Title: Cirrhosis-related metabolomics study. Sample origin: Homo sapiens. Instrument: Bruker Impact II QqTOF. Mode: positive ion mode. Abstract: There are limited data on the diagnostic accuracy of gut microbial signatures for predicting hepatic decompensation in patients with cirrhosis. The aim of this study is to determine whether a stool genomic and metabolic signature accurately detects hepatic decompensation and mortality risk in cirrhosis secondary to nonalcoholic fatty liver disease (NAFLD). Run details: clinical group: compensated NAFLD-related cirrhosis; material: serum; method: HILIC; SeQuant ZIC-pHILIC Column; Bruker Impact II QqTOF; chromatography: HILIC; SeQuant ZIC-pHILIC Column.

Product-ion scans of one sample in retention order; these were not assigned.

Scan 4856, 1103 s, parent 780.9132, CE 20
m/z        Intensity
284.971    100

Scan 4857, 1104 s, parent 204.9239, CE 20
m/z        Intensity
120.967    100
122.926    54

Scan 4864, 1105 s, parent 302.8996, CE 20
m/z        Intensity
120.967    4
122.926    7
136.941    100
138.940    19

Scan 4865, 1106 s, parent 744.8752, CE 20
m/z        Intensity
300.945    78
316.924    100

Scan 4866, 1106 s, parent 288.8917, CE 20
m/z        Intensity
122.925    54
136.942    100

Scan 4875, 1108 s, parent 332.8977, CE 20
m/z        Intensity
136.940    100

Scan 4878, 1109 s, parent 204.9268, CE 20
m/z        Intensity
120.968    100

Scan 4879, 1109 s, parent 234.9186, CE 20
m/z        Intensity
136.941    100

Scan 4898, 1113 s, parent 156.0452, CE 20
m/z        Intensity
156.042    100

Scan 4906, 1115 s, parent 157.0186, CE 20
m/z        Intensity
98.975     100

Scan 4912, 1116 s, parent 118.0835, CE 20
m/z        Intensity
118.086    100

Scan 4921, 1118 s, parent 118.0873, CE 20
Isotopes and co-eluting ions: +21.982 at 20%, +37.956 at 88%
m/z        Intensity
118.087    100
